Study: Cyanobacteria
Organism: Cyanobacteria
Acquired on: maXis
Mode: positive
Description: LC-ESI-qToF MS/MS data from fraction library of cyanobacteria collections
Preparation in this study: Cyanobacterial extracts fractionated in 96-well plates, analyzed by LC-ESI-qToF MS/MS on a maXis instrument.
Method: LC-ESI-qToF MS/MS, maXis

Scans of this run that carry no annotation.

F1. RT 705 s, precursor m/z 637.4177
637.414 = 100%
362.927 = 40%
226.947 = 34%
634.409 = 33%
396.208 = 32%
379.187 = 28%
568.447 = 28%
635.387 = 28%
620.425 = 23%
634.511 = 23%
158.965 = 22%
406.208 = 22%
633.407 = 22%
635.435 = 21%

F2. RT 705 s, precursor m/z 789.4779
789.483 = 100%
723.499 = 64%
724.500 = 32%
563.473 = 21%
787.594 = 19%
564.471 = 18%
494.580 = 16%
226.952 = 15%
495.287 = 15%
372.297 = 13%
787.673 = 13%
787.542 = 13%
725.508 = 12%
705.523 = 12%

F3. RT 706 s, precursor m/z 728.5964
728.596 = 100%
516.402 = 70%
685.435 = 30%
517.407 = 25%
725.511 = 21%
724.504 = 19%
686.437 = 10%
594.507 = 10%
664.433 = 8%
725.574 = 8%
663.431 = 7%
311.257 = 7%
593.372 = 6%
726.983 = 6%

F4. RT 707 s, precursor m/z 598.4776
598.480 = 100%
595.505 = 21%
226.949 = 18%
362.931 = 15%
456.018 = 12%
578.418 = 11%
257.140 = 11%
450.218 = 10%
580.316 = 10%
596.620 = 10%
279.194 = 10%
582.427 = 10%
577.552 = 9%
582.475 = 9%

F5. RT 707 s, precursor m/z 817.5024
749.513 = 100%
750.517 = 48%
495.286 = 22%
815.561 = 14%
815.643 = 14%
813.458 = 14%
771.501 = 13%
815.497 = 13%
226.957 = 9%
814.693 = 9%
814.613 = 9%
406.237 = 9%
560.230 = 9%
586.480 = 9%

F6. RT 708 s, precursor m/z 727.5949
727.596 = 100%
516.401 = 98%
685.432 = 44%
724.505 = 31%
517.404 = 28%
723.502 = 26%
724.571 = 23%
725.499 = 22%
337.275 = 17%
498.381 = 14%
285.239 = 13%
286.247 = 13%
686.441 = 13%
514.390 = 12%

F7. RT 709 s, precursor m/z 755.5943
751.520 = 100%
755.599 = 79%
752.521 = 61%
711.377 = 35%
710.380 = 32%
712.381 = 28%
521.306 = 14%
753.530 = 12%
469.279 = 11%
522.312 = 11%
752.392 = 11%
471.269 = 10%
713.537 = 10%
639.574 = 10%

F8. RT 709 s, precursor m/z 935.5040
799.533 = 100%
800.540 = 44%
931.614 = 15%
497.308 = 13%
932.710 = 11%
801.528 = 11%
313.272 = 11%
933.688 = 11%
498.312 = 9%
543.295 = 9%
933.618 = 9%
123.120 = 8%
800.430 = 8%
505.300 = 7%

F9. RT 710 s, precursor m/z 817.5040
749.516 = 100%
750.519 = 34%
751.521 = 13%
469.276 = 9%
815.668 = 6%
817.516 = 5%
470.280 = 5%
521.307 = 4%
299.075 = 4%
748.513 = 4%
813.463 = 4%
537.318 = 3%
752.523 = 3%
259.081 = 3%

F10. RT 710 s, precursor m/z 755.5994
751.524 = 100%
755.598 = 51%
752.526 = 39%
711.377 = 38%
712.377 = 34%
713.388 = 12%
523.317 = 11%
753.532 = 11%
226.946 = 10%
753.415 = 9%
710.377 = 8%
540.360 = 6%
286.237 = 6%
420.267 = 6%

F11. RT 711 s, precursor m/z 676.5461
676.545 = 100%
674.433 = 10%
673.511 = 7%
216.936 = 7%
270.979 = 7%
672.556 = 7%
416.181 = 6%
465.287 = 6%
327.204 = 6%
476.338 = 6%
672.647 = 6%
420.235 = 6%
536.485 = 6%
367.268 = 6%

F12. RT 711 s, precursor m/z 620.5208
620.522 = 100%
550.477 = 17%
618.414 = 16%
618.513 = 12%
617.416 = 10%
617.511 = 7%
340.359 = 7%
617.463 = 7%
526.286 = 6%
602.416 = 6%
604.439 = 6%
118.074 = 6%
550.530 = 6%
558.437 = 6%

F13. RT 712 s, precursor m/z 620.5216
620.523 = 100%
618.425 = 12%
617.464 = 10%
602.417 = 8%
617.413 = 7%
604.435 = 7%
550.483 = 5%
551.486 = 5%
602.514 = 4%
581.371 = 4%
164.923 = 3%
618.525 = 3%
558.491 = 3%
618.479 = 3%

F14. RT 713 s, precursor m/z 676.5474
676.549 = 100%
674.440 = 34%
674.553 = 17%
634.419 = 17%
495.253 = 13%
637.414 = 11%
387.194 = 11%
381.139 = 11%
320.250 = 10%
468.443 = 10%
657.597 = 10%
494.575 = 9%
554.367 = 9%
403.277 = 8%

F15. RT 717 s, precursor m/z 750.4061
709.381 = 100%
711.380 = 52%
710.383 = 40%
712.382 = 17%
693.348 = 4%
713.386 = 4%
750.408 = 3%
695.347 = 3%
748.571 = 2%

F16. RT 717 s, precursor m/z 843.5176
775.528 = 100%
776.532 = 35%
797.518 = 13%
777.529 = 12%
774.522 = 11%
841.797 = 11%
841.701 = 10%
773.502 = 9%
840.674 = 9%
521.305 = 8%
637.417 = 8%
547.321 = 7%
839.506 = 7%
840.628 = 7%

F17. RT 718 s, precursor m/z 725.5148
685.433 = 100%
725.517 = 80%
686.434 = 25%
723.506 = 24%
262.255 = 14%
232.144 = 14%
516.409 = 14%
547.527 = 13%
708.576 = 12%
660.433 = 10%
687.445 = 10%
546.528 = 10%
524.816 = 9%
721.483 = 9%

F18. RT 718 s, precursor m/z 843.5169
775.530 = 100%
776.538 = 69%
779.531 = 23%
841.495 = 22%
797.504 = 21%
777.536 = 19%
773.508 = 19%
495.302 = 16%
840.657 = 14%
469.273 = 14%
226.952 = 13%
524.489 = 12%
216.922 = 12%
222.123 = 10%

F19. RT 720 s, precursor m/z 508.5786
508.581 = 100%
264.266 = 7%
492.479 = 5%
506.564 = 5%
493.482 = 4%
236.240 = 3%
441.292 = 3%
505.422 = 3%
475.476 = 3%
393.110 = 3%
506.370 = 3%
238.922 = 2%
282.242 = 2%
243.938 = 2%

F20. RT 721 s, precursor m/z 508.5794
508.579 = 100%
256.257 = 10%
492.465 = 7%
91.953 = 7%
506.335 = 7%
284.289 = 6%
319.367 = 6%
378.246 = 5%
256.299 = 5%
355.806 = 5%
271.316 = 5%
394.671 = 5%
376.348 = 5%
464.511 = 5%

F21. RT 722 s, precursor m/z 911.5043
775.534 = 100%
776.533 = 59%
777.538 = 16%
497.304 = 10%
519.294 = 8%
909.634 = 6%
655.498 = 5%
908.886 = 5%
797.525 = 4%
778.525 = 4%
444.325 = 4%
909.754 = 4%
498.312 = 4%
486.373 = 3%

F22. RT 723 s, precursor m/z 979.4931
775.534 = 100%
776.531 = 51%
933.502 = 32%
226.953 = 27%
537.303 = 22%
977.721 = 20%
158.967 = 17%
797.513 = 16%
976.799 = 16%
519.289 = 15%
934.484 = 14%
497.311 = 14%
560.284 = 13%
316.195 = 13%

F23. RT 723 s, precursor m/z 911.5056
775.535 = 100%
776.536 = 52%
777.540 = 25%
497.310 = 13%
498.311 = 9%
519.286 = 6%
909.552 = 6%
907.794 = 5%
778.535 = 5%
865.507 = 4%
909.649 = 4%
866.498 = 4%
315.311 = 3%
444.323 = 3%

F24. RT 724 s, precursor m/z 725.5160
725.515 = 100%
723.570 = 71%
685.434 = 22%
723.503 = 12%
428.340 = 11%
686.435 = 10%
442.315 = 8%
711.531 = 7%
722.002 = 6%
327.236 = 5%
499.350 = 5%
656.572 = 5%
335.256 = 5%
337.285 = 5%

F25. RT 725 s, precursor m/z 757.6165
757.611 = 100%
713.383 = 82%
712.384 = 49%
621.431 = 16%
714.384 = 14%
313.274 = 13%
753.565 = 12%
620.422 = 12%
755.615 = 12%
696.363 = 11%
711.380 = 10%
755.562 = 10%
688.441 = 10%
335.259 = 10%

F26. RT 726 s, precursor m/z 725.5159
725.515 = 100%
723.568 = 41%
723.499 = 14%
721.474 = 10%
685.429 = 9%
686.437 = 8%
722.562 = 7%
226.956 = 6%
441.298 = 4%
337.380 = 4%
587.496 = 4%
243.951 = 3%
486.500 = 3%
654.483 = 3%

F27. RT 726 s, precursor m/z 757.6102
712.381 = 100%
757.610 = 81%
713.386 = 37%
714.386 = 22%
755.595 = 21%
696.360 = 17%
621.431 = 16%
754.599 = 16%
754.410 = 15%
688.413 = 14%
711.369 = 13%
523.801 = 13%
755.625 = 12%
469.327 = 11%

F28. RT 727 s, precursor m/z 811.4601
811.461 = 100%
583.249 = 20%
555.220 = 9%
584.252 = 5%
270.983 = 4%
556.222 = 3%
809.617 = 2%
808.728 = 2%
642.456 = 2%
226.952 = 2%
585.251 = 2%
809.530 = 2%
551.267 = 2%
747.505 = 1%

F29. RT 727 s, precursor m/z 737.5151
737.515 = 100%
469.276 = 36%
735.485 = 18%
470.282 = 16%
226.954 = 11%
735.601 = 10%
674.432 = 7%
600.490 = 6%
603.015 = 6%
362.934 = 6%
631.435 = 6%
657.914 = 5%
145.052 = 5%
212.204 = 5%

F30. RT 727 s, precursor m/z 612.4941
612.493 = 100%
610.456 = 15%
282.308 = 12%
609.523 = 11%
180.078 = 10%
610.526 = 9%
180.057 = 8%
254.149 = 7%
320.150 = 7%
520.563 = 7%
174.940 = 7%
369.212 = 7%
158.956 = 6%
539.925 = 6%

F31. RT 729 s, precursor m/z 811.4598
811.461 = 100%
583.252 = 15%
555.222 = 7%
146.117 = 4%
584.257 = 4%
556.218 = 4%
226.951 = 3%
674.434 = 2%
273.177 = 2%
329.027 = 2%
301.206 = 2%
288.989 = 2%
550.259 = 2%
585.261 = 1%

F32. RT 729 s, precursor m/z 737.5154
737.516 = 100%
469.277 = 16%
470.286 = 16%
509.305 = 12%
226.953 = 12%
494.563 = 12%
735.597 = 11%
285.243 = 10%
510.306 = 10%
735.479 = 10%
325.277 = 8%
735.642 = 7%
511.556 = 6%
483.290 = 6%

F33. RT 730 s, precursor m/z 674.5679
674.568 = 100%
378.262 = 96%
379.262 = 27%
252.193 = 13%
608.521 = 6%
360.255 = 6%
376.244 = 4%
378.146 = 4%
672.460 = 4%
607.386 = 3%
608.390 = 3%
142.939 = 3%
253.197 = 3%
672.550 = 3%

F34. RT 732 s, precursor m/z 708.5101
708.506 = 100%
495.263 = 74%
663.452 = 56%
552.328 = 33%
607.382 = 33%
496.269 = 31%
551.326 = 27%
664.458 = 25%
439.203 = 24%
665.461 = 16%
226.952 = 14%
705.484 = 14%
637.405 = 11%
608.404 = 10%

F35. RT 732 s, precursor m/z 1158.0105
494.566 = 100%
495.568 = 26%
1158.014 = 10%
496.576 = 7%
226.953 = 6%
685.437 = 6%
775.552 = 4%
478.660 = 4%
362.933 = 4%
498.919 = 4%
320.887 = 4%
497.590 = 3%
496.920 = 3%
497.537 = 3%

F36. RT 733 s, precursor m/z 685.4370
685.437 = 100%

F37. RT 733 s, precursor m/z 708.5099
495.265 = 100%
663.450 = 73%
551.326 = 50%
708.511 = 45%
552.330 = 35%
439.203 = 33%
496.269 = 31%
664.455 = 29%
607.391 = 28%
665.466 = 14%
440.207 = 12%
553.333 = 12%
706.473 = 12%
226.952 = 10%

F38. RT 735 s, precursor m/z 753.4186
685.434 = 100%
709.376 = 83%
711.380 = 74%
710.380 = 38%
712.382 = 22%
686.439 = 20%
693.347 = 10%
753.421 = 10%
687.445 = 10%
749.519 = 10%
750.518 = 9%
713.381 = 8%
751.518 = 8%
694.352 = 7%

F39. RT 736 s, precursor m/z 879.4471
879.446 = 100%
811.459 = 66%
812.466 = 48%
217.104 = 45%
813.467 = 24%
555.218 = 11%
814.463 = 11%
218.104 = 10%
338.269 = 9%
877.572 = 9%
583.256 = 8%
685.431 = 8%
675.445 = 8%
877.632 = 8%

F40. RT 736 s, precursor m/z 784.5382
122.096 = 100%
685.434 = 52%
123.093 = 31%
686.445 = 25%
118.123 = 23%
124.086 = 12%
563.473 = 11%
663.438 = 10%
126.068 = 10%
645.429 = 10%
709.393 = 9%
780.681 = 9%
687.435 = 9%
226.950 = 9%

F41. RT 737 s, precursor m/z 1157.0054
494.564 = 100%
495.566 = 64%
496.567 = 13%
1157.012 = 12%
491.459 = 10%
685.431 = 8%
362.910 = 7%
226.955 = 5%
686.444 = 5%
775.536 = 5%
813.450 = 5%
835.601 = 4%
490.453 = 4%
409.371 = 4%

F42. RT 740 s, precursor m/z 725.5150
685.435 = 100%
686.437 = 45%
687.437 = 10%
588.496 = 3%

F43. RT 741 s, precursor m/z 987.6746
987.672 = 100%
941.637 = 26%
859.590 = 25%
679.479 = 21%
226.952 = 20%
942.627 = 20%
511.297 = 19%
680.473 = 19%
583.305 = 17%
819.550 = 16%
863.590 = 16%
969.652 = 15%
508.577 = 14%
860.582 = 14%

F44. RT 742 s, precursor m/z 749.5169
709.378 = 100%
710.382 = 38%
711.381 = 36%
749.514 = 19%
712.383 = 14%
693.351 = 8%
695.357 = 7%
747.574 = 7%
747.479 = 6%
665.476 = 6%
469.267 = 6%
495.563 = 5%
746.845 = 5%
243.947 = 5%

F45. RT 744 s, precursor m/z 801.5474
801.549 = 100%
799.533 = 9%
497.305 = 9%
226.950 = 8%
798.605 = 6%
545.313 = 5%
799.638 = 5%
430.911 = 4%
798.637 = 4%
362.924 = 4%
797.624 = 4%
799.855 = 3%
634.447 = 3%
339.061 = 3%

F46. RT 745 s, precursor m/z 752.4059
709.378 = 100%
711.381 = 93%
710.380 = 89%
712.380 = 28%
749.516 = 18%
713.385 = 14%
750.519 = 14%
469.280 = 13%
685.426 = 13%
695.347 = 12%
750.618 = 11%
521.312 = 9%
277.182 = 9%
387.202 = 8%

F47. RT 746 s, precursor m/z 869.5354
801.549 = 100%
802.551 = 43%
865.507 = 30%
497.306 = 25%
866.511 = 25%
566.889 = 21%
226.951 = 20%
364.246 = 19%
866.612 = 19%
867.507 = 19%
584.258 = 16%
803.565 = 16%
799.519 = 13%
609.261 = 13%

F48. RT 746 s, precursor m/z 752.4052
709.380 = 100%
710.384 = 81%
711.378 = 79%
712.385 = 52%
749.508 = 20%
226.951 = 19%
750.533 = 19%
750.429 = 17%
713.410 = 14%
621.411 = 12%
685.433 = 12%
752.403 = 12%
750.496 = 11%
693.357 = 11%

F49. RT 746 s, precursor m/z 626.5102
626.512 = 100%
624.626 = 28%
466.524 = 16%
340.355 = 15%
352.913 = 11%
183.214 = 10%
158.969 = 10%
623.445 = 10%
623.417 = 10%
526.490 = 9%
593.294 = 9%
305.890 = 9%
471.373 = 9%
304.120 = 9%

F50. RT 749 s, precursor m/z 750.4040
709.381 = 100%
711.378 = 60%
710.386 = 26%
712.388 = 23%
494.573 = 13%
226.950 = 11%
653.308 = 10%
693.350 = 8%
101.023 = 7%
392.270 = 7%
706.713 = 7%
711.448 = 7%
695.342 = 6%
522.244 = 6%

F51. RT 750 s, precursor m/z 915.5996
915.596 = 100%
226.949 = 19%
659.369 = 19%
777.555 = 17%
660.368 = 14%
158.965 = 13%
913.682 = 13%
911.588 = 10%
430.914 = 9%
351.221 = 9%
572.831 = 9%
483.366 = 9%
644.431 = 9%
362.922 = 8%
